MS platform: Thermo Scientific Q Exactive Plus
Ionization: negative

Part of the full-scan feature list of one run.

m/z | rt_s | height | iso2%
101.9339 | 914 | 1.9e5 | -
362.2376 | 914 | 8.8e4 | -
117.9192 | 914 | 7.6e4 | -
142.9292 | 914 | 7.1e4 | -
325.1848 | 915 | 9.0e5 | 5
231.9320 | 915 | 5.5e5 | 3
327.2910 | 915 | 2.4e5 | -
187.9422 | 915 | 1.1e5 | -
433.3458 | 915 | 7.2e4 | -
493.3365 | 915 | 3.6e5 | 5
255.2335 | 915 | 3.0e5 | -
293.1798 | 915 | 2.1e5 | 6
99.9259 | 915 | 2.1e5 | 3
339.2004 | 915 | 2.0e5 | 4
355.1588 | 915 | 2.0e5 | 4
265.1484 | 915 | 1.9e5 | 4
465.3050 | 915 | 1.8e5 | -
134.8949 | 915 | 1.7e5 | -
145.0522 | 915 | 1.4e5 | -
699.5215 | 915 | 1.2e5 | 17
131.0365 | 915 | 1.1e5 | -
311.1693 | 915 | 1.1e5 | 9
128.0355 | 915 | 1.0e5 | -
563.5051 | 915 | 8.1e4 | 10
377.2734 | 915 | 7.7e4 | -
573.3322 | 915 | 7.7e4 | -
90.0099 | 915 | 7.6e4 | -
116.9210 | 916 | 3.0e5 | -
107.0365 | 916 | 2.6e5 | -
481.1579 | 916 | 2.3e5 | 13
499.3073 | 917 | 1.4e5 | -
84.9908 | 917 | 2.5e5 | -
124.0017 | 918 | 2.2e5 | -
101.9810 | 918 | 1.6e5 | -
191.0078 | 919 | 1.1e5 | -
146.9662 | 919 | 1.2e5 | -
84.9909 | 920 | 2.3e5 | -
174.0159 | 920 | 8.7e4 | -
116.9210 | 920 | 2.5e5 | -
107.0365 | 920 | 1.6e5 | -
145.0522 | 920 | 1.2e5 | -
131.0365 | 920 | 9.5e4 | -
388.2533 | 921 | 5.5e5 | 4
459.3486 | 921 | 3.8e5 | 6
281.2490 | 921 | 1.5e5 | -
293.1796 | 921 | 1.3e5 | -
355.3223 | 922 | 7.2e4 | -
327.2546 | 922 | 3.2e5 | 3
183.9346 | 923 | 2.5e5 | -
124.0017 | 923 | 2.0e5 | -
191.0078 | 923 | 9.1e4 | -
146.9661 | 923 | 7.5e4 | -
90.0098 | 923 | 7.1e4 | -
106.0411 | 926 | 7.0e5 | -
281.2489 | 926 | 5.4e5 | -
381.1744 | 926 | 2.4e5 | 3
265.1484 | 926 | 1.7e5 | 5
465.3050 | 926 | 1.2e5 | -
462.2691 | 926 | 8.5e4 | -
710.5375 | 926 | 8.0e4 | -
337.2061 | 927 | 1.5e5 | 86
353.2703 | 927 | 2.1e5 | 3
393.2784 | 927 | 9.7e4 | 28
107.0365 | 928 | 1.4e5 | -
124.0017 | 930 | 3.5e5 | -
196.0367 | 930 | 2.3e5 | 2
90.0099 | 930 | 1.6e5 | -
131.0364 | 930 | 1.5e5 | -
145.0521 | 930 | 1.4e5 | -
130.0412 | 930 | 8.8e4 | -
116.0255 | 930 | 8.5e4 | -
191.0078 | 930 | 1.8e5 | -
169.0257 | 931 | 5.3e5 | -
101.9810 | 932 | 1.4e5 | -
90.0098 | 933 | 8.6e4 | -
106.0412 | 933 | 7.3e5 | -
101.9810 | 933 | 1.1e5 | -
106.0411 | 937 | 7.4e5 | -
457.2268 | 937 | 2.1e5 | 5
131.0363 | 937 | 9.4e4 | -
90.0098 | 937 | 8.9e4 | -
145.0519 | 937 | 8.1e4 | -
393.2782 | 937 | 1.5e5 | 31
653.5116 | 938 | 2.0e5 | 9
559.4738 | 938 | 1.1e5 | 8
403.3069 | 938 | 7.4e4 | -
106.0411 | 939 | 6.2e5 | -
144.9236 | 939 | 6.0e5 | -
116.9210 | 939 | 1.3e5 | -
169.0257 | 940 | 5.1e5 | -
90.0098 | 940 | 2.0e5 | -
131.0365 | 940 | 1.7e5 | -
145.0522 | 940 | 1.7e5 | -
107.0365 | 940 | 1.1e5 | -
107.0445 | 940 | 1.1e5 | -
130.0412 | 940 | 9.4e4 | -
89.0245 | 942 | 8.9e4 | -
101.9809 | 942 | 7.6e4 | -
423.3273 | 943 | 3.0e5 | 6
106.0411 | 943 | 9.5e5 | -
90.0098 | 943 | 1.6e5 | -
116.0255 | 943 | 8.6e4 | -
131.0363 | 943 | 8.4e4 | -
145.0520 | 944 | 9.6e4 | -
84.9908 | 946 | 1.4e5 | -
169.0257 | 946 | 4.8e5 | -
106.0411 | 948 | 8.0e5 | -
90.0098 | 949 | 1.7e5 | -
116.0255 | 949 | 8.7e4 | -
130.0412 | 949 | 7.6e4 | -
640.5359 | 950 | 8.9e4 | -
106.0411 | 950 | 6.3e5 | -
83.0252 | 951 | 9.0e4 | -
90.0098 | 951 | 1.7e5 | -
131.0365 | 951 | 1.4e5 | -
145.0522 | 951 | 1.2e5 | -
600.5218 | 951 | 1.1e5 | -
107.0445 | 951 | 9.4e4 | -
107.0364 | 951 | 9.3e4 | -
116.0255 | 951 | 8.5e4 | -
130.0412 | 951 | 7.5e4 | -
169.0257 | 952 | 8.4e5 | -
617.5117 | 953 | 7.9e4 | 9
144.9236 | 953 | 5.8e5 | -
183.9346 | 954 | 4.0e5 | 3
639.5325 | 954 | 2.2e5 | -
116.9286 | 954 | 1.6e5 | -
142.9677 | 954 | 1.3e5 | 50
117.0194 | 954 | 8.3e4 | -
170.0291 | 954 | 7.0e4 | -
124.0017 | 954 | 4.4e5 | -
191.0077 | 954 | 2.0e5 | -
84.9908 | 954 | 1.6e5 | -
90.0098 | 956 | 9.1e4 | -
106.0411 | 958 | 9.4e5 | -
131.0364 | 958 | 7.9e4 | -
89.0245 | 959 | 8.2e4 | -
169.0256 | 959 | 5.7e5 | -
89.0245 | 961 | 8.5e4 | -
116.9209 | 962 | 9.5e4 | -
84.9908 | 963 | 1.5e5 | -
106.0411 | 963 | 8.3e5 | -
183.9346 | 963 | 1.7e5 | -
145.0518 | 963 | 8.8e4 | -
265.1483 | 964 | 1.4e5 | 4
293.1793 | 964 | 9.0e4 | -
559.4739 | 964 | 8.7e4 | -
321.2109 | 964 | 8.6e4 | 5
525.3263 | 964 | 8.5e4 | 4
692.5266 | 964 | 8.3e4 | 13
327.2909 | 964 | 8.2e4 | -
339.2003 | 965 | 2.0e5 | 4
99.9259 | 965 | 1.2e5 | -
113.9263 | 965 | 8.0e4 | -
493.3364 | 965 | 7.1e4 | -
283.2646 | 965 | 3.5e5 | -
90.0098 | 965 | 1.8e5 | -
383.1899 | 965 | 1.5e5 | -
131.0364 | 965 | 1.4e5 | -
145.0521 | 965 | 1.3e5 | -
107.0364 | 965 | 1.0e5 | -
144.9236 | 966 | 9.2e5 | -
591.3908 | 966 | 2.9e5 | 10
116.9209 | 966 | 2.0e5 | 2
231.9319 | 966 | 1.6e5 | -
101.9338 | 966 | 1.2e5 | -
145.9238 | 966 | 1.0e5 | -
388.2532 | 966 | 8.8e4 | -
600.5216 | 966 | 1.1e5 | 7
84.9908 | 968 | 1.4e5 | -
89.0245 | 969 | 7.2e4 | -
355.2858 | 970 | 3.0e5 | 3
106.0411 | 971 | 5.9e5 | -
89.0245 | 972 | 8.7e4 | -
124.0016 | 973 | 3.3e5 | -
106.0411 | 974 | 3.1e5 | -
84.9907 | 974 | 1.3e5 | -
124.0016 | 975 | 3.8e5 | -
144.9235 | 975 | 3.3e5 | -
106.0411 | 976 | 4.9e5 | -
619.4219 | 977 | 1.1e5 | 12
169.0256 | 977 | 4.7e5 | -
89.0245 | 977 | 8.6e4 | -
145.0521 | 979 | 9.1e4 | -
90.0098 | 979 | 8.9e4 | -
131.0365 | 979 | 8.5e4 | -
116.0255 | 979 | 7.1e4 | -
84.9908 | 982 | 1.4e5 | -
106.0411 | 983 | 9.2e5 | -
90.0098 | 983 | 1.1e5 | -
116.0255 | 983 | 7.2e4 | -
131.0363 | 983 | 1.0e5 | -
145.0520 | 983 | 1.0e5 | -
107.0364 | 983 | 7.4e4 | -
169.0256 | 984 | 5.3e5 | -
144.9236 | 984 | 4.7e5 | -
623.5373 | 984 | 8.9e4 | 10
99.9259 | 984 | 7.9e4 | -
131.0364 | 987 | 1.9e5 | -
145.0521 | 987 | 1.8e5 | -
